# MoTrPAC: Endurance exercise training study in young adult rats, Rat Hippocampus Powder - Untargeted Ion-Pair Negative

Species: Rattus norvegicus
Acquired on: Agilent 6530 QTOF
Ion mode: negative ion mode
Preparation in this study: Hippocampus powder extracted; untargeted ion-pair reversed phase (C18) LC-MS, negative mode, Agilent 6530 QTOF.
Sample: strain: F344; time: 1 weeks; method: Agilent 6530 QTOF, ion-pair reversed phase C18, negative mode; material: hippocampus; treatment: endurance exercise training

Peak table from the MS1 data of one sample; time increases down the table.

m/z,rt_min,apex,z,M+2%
619.039,13.22,1.3e3,-,-
835.043,13.24,1.5e3,-,-
897.040,13.24,1.4e3,-,-
632.027,13.24,1.2e3,-,-
561.034,13.24,9.9e2,-,-
963.048,13.24,9.5e2,-,-
637.039,13.25,1.8e3,-,-
573.023,13.25,1.5e3,-,-
595.031,13.25,1.4e3,-,-
1040.041,13.25,1.4e3,-,-
706.039,13.25,9.8e2,-,-
823.043,13.27,2.0e3,-,-
775.036,13.27,1.8e3,-,-
853.039,13.27,1.6e3,-,-
693.038,13.27,1.5e3,-,-
905.064,13.27,1.3e3,-,-
690.033,13.27,1.2e3,-,-
913.041,13.27,1.1e3,-,-
770.035,13.27,1.1e3,-,-
774.037,13.27,1.0e3,-,-
818.059,13.27,9.9e2,-,-
985.067,13.27,9.4e2,-,-
811.058,13.29,1.7e3,-,-
554.009,13.29,1.6e3,-,-
807.048,13.29,1.6e3,-,-
692.057,13.29,1.2e3,-,-
889.064,13.29,1.2e3,-,-
678.032,13.29,1.1e3,-,-
565.035,13.29,1.1e3,-,-
628.040,13.29,1.1e3,-,-
505.011,13.29,1.0e3,-,-
642.048,13.29,9.8e2,-,-
660.027,13.29,9.5e2,-,-
647.038,13.30,1.7e3,-,-
551.031,13.30,1.6e3,-,-
611.035,13.30,1.6e3,1,-
597.028,13.30,1.6e3,-,-
617.030,13.30,1.5e3,-,-
567.019,13.30,1.2e3,-,-
716.052,13.30,1.1e3,-,-
945.053,13.30,1.1e3,-,-
601.322,13.30,1.1e3,-,-
691.044,13.32,2.2e3,-,-
735.049,13.32,2.1e3,-,-
677.037,13.32,1.8e3,-,-
953.045,13.32,1.8e3,1,-
621.036,13.32,1.6e3,-,-
937.053,13.32,1.3e3,-,-
579.024,13.32,1.2e3,-,-
786.050,13.32,1.2e3,-,-
734.056,13.32,1.2e3,-,-
768.041,13.32,1.2e3,-,-
804.044,13.32,1.2e3,-,-
854.051,13.32,1.1e3,-,-
756.040,13.32,1.1e3,-,-
760.051,13.32,1.0e3,-,-
955.973,13.32,1.0e3,-,-
856.050,13.32,9.7e2,-,-
614.029,13.32,9.7e2,-,-
859.049,13.34,2.2e3,1,85
659.037,13.34,1.9e3,-,-
683.043,13.34,1.9e3,1,-
591.027,13.34,1.9e3,-,-
637.033,13.34,1.7e3,-,-
772.038,13.34,1.1e3,-,-
651.030,13.35,2.3e3,-,-
737.045,13.35,1.8e3,-,-
703.046,13.35,1.8e3,-,-
627.036,13.35,1.6e3,-,-
653.045,13.35,1.5e3,-,-
774.052,13.35,1.2e3,-,-
921.041,13.35,1.2e3,-,-
763.032,13.37,2.3e3,-,-
791.043,13.37,2.2e3,-,-
865.050,13.37,1.9e3,-,-
881.044,13.37,1.6e3,-,-
843.046,13.37,1.6e3,-,-
603.023,13.37,1.4e3,-,-
589.038,13.37,1.2e3,-,-
648.035,13.37,1.2e3,-,-
796.043,13.37,1.1e3,-,-
710.042,13.37,1.0e3,-,-
782.049,13.37,1.0e3,-,-
161.914,13.37,9.5e2,-,-
675.038,13.39,2.5e3,-,-
787.053,13.39,2.5e3,-,-
847.059,13.39,1.9e3,-,-
857.061,13.39,1.7e3,-,-
615.034,13.39,1.7e3,1,-
639.036,13.39,1.6e3,-,-
915.065,13.39,1.6e3,1,-
885.050,13.39,1.5e3,-,-
599.025,13.39,1.5e3,-,-
577.030,13.39,1.1e3,-,-
955.047,13.39,9.7e2,-,-
789.044,13.40,2.4e3,-,-
645.031,13.40,2.3e3,-,-
633.034,13.40,2.2e3,-,-
869.058,13.40,1.9e3,-,-
711.053,13.40,1.9e3,-,-
641.031,13.40,1.8e3,-,-
889.047,13.40,1.6e3,-,-
706.040,13.40,1.5e3,-,-
927.065,13.40,1.3e3,-,-
961.050,13.40,1.2e3,-,-
561.024,13.40,1.1e3,-,-
597.036,13.40,1.1e3,-,-
596.006,13.40,1.1e3,-,-
603.030,13.40,1.1e3,-,-
965.059,13.40,9.5e2,-,-
741.042,13.42,2.5e3,-,-
705.034,13.42,1.9e3,-,-
761.054,13.42,1.8e3,-,-
899.051,13.42,1.6e3,-,-
897.058,13.42,1.6e3,-,-
931.061,13.42,1.3e3,-,-
682.043,13.42,1.2e3,-,-
764.045,13.42,1.0e3,-,-
820.052,13.42,9.4e2,-,-
775.044,13.44,2.1e3,-,-
685.039,13.44,1.9e3,-,-
673.042,13.44,1.8e3,-,-
653.032,13.44,1.6e3,-,-
929.042,13.44,1.2e3,-,-
652.044,13.44,1.1e3,-,-
973.056,13.44,1.1e3,-,-
880.050,13.44,1.1e3,-,-
547.024,13.44,1.0e3,-,-
856.070,13.44,9.6e2,-,-
723.038,13.45,2.5e3,-,-
761.041,13.45,2.3e3,-,-
629.033,13.45,2.1e3,-,-
689.036,13.45,2.0e3,-,-
458.240,13.45,1.9e3,-,-
637.022,13.45,1.8e3,-,-
891.052,13.45,1.5e3,-,-
832.046,13.45,1.5e3,-,-
599.009,13.45,1.4e3,-,-
640.046,13.45,1.2e3,-,-
765.041,13.47,2.8e3,-,-
709.038,13.47,2.6e3,-,-
683.034,13.47,2.6e3,-,-
785.046,13.47,2.6e3,-,-
719.040,13.47,2.5e3,1,82
665.034,13.47,2.5e3,-,-
823.049,13.47,2.3e3,-,-
316.921,13.47,2.3e3,-,-
649.034,13.47,2.2e3,-,-
693.036,13.47,2.2e3,-,-
707.039,13.47,2.1e3,-,-
703.041,13.47,2.0e3,1,-
619.027,13.47,2.0e3,-,-
851.055,13.47,1.9e3,-,-
857.055,13.47,1.9e3,-,-
877.057,13.47,1.8e3,-,-
871.046,13.47,1.7e3,-,-
893.052,13.47,1.6e3,1,-
569.023,13.47,1.5e3,-,-
758.034,13.47,1.4e3,-,-
678.031,13.47,1.3e3,-,-
740.043,13.47,1.3e3,-,-
923.058,13.47,1.2e3,-,-
716.038,13.47,1.2e3,-,-
609.025,13.47,1.2e3,-,-
949.054,13.47,1.2e3,-,-
947.066,13.47,1.0e3,1,-
608.039,13.47,1.0e3,-,-
733.035,13.49,3.0e3,-,-
555.354,13.49,2.7e3,1,-
803.053,13.49,2.6e3,-,-
845.049,13.49,2.5e3,-,-
617.022,13.49,2.1e3,-,-
669.029,13.49,2.1e3,-,-
769.049,13.49,2.0e3,-,-
849.059,13.49,2.0e3,-,-
863.057,13.49,1.8e3,-,-
813.050,13.49,1.8e3,-,-
667.041,13.49,1.8e3,-,-
615.027,13.49,1.8e3,1,-
623.035,13.49,1.7e3,-,-
593.029,13.49,1.6e3,1,-
905.055,13.49,1.5e3,-,-
889.062,13.49,1.5e3,-,-
913.067,13.49,1.4e3,1,-
754.043,13.49,1.4e3,-,-
700.033,13.49,1.4e3,-,-
744.042,13.49,1.3e3,-,-
557.020,13.49,1.3e3,-,-
658.036,13.49,1.3e3,-,-
878.074,13.49,1.2e3,-,-
654.043,13.49,1.2e3,-,-
583.031,13.49,1.2e3,-,-
828.062,13.49,1.2e3,-,-
1009.089,13.49,1.1e3,-,-
963.072,13.49,1.0e3,-,-
759.042,13.50,2.6e3,-,-
643.034,13.50,2.3e3,-,-
601.029,13.50,2.2e3,-,-
841.051,13.50,2.1e3,1,91
717.039,13.50,2.0e3,-,-
